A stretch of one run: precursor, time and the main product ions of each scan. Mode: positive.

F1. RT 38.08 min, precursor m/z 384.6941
STRONG (>25%): 338.3399
WEAK (<25%): 55.0566,57.0768,69.0705,80.9506,81.0719,83.0871,97.1052,111.1197,128.1054,137.1311,149.1343,156.1423,163.1491,214.1630,303.2038,303.3075,321.3098

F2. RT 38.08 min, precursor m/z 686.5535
STRONG (>25%): 207.0226,221.0839,282.0518,341.0120,341.0327,342.0215,343.0257,355.0636,357.0563,402.9828,429.1016,431.0677,431.0885,523.4579
WEAK (<25%): 343.0061,356.0765,357.0799,429.0757

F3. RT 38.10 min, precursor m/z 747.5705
STRONG (>25%): 747.5754
WEAK (<25%): 80.9521,372.7285,374.7379

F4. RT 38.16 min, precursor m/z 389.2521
STRONG (>25%): 251.9669,268.0038,356.0637,372.1068
WEAK (<25%): 74.0510,129.0551,133.0126,149.0338,250.9599,250.9744,266.9955,356.0841,389.2578

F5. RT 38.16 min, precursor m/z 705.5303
STRONG (>25%): 705.5211
WEAK (<25%): 705.4533,705.5764

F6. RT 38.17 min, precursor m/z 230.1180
STRONG (>25%): 86.0622,107.0575,124.0865,148.0856
WEAK (<25%): 98.0606

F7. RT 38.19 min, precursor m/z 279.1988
STRONG (>25%): 149.0229,201.0463
WEAK (<25%): 65.0407,77.0397,93.0338,121.0272,128.0590,171.0356,173.0510

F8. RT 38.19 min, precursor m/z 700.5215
STRONG (>25%): 399.2256,537.4938,655.4142,655.4436,700.5125
WEAK (<25%): 119.0876,120.0834,427.3065,511.3847,535.7557,655.6147

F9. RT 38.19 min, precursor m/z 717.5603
STRONG (>25%): 717.5203,717.5552,717.5823
WEAK (<25%): 717.6503

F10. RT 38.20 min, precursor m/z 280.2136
STRONG (>25%): 149.0248,150.0257,202.0484
WEAK (<25%): 57.0729,65.0437,66.0451,77.0483,93.0355,121.0264,122.0322,153.0700,154.0808,171.0330,172.0412,183.0338,201.0397,201.0529

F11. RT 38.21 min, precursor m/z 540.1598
STRONG (>25%): 256.2553,267.0188,281.0419,282.2877,283.0447,283.2738,284.0594,284.3000,285.0485,311.2828,311.3077,330.9584,419.0419,507.0756
WEAK (<25%): 89.0646,418.0401

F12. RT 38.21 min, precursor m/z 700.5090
STRONG (>25%): 119.0858,399.2311,537.4619,537.4938,655.4481,655.4688,665.5201,700.5146
WEAK (<25%): 120.0915,171.0957,227.1273,381.2407,427.2809,427.3141,441.2938

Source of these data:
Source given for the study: vinegar
MS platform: Agilent 5977B,  TripleTOF5600
Sample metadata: material: commercial vinegar
Project: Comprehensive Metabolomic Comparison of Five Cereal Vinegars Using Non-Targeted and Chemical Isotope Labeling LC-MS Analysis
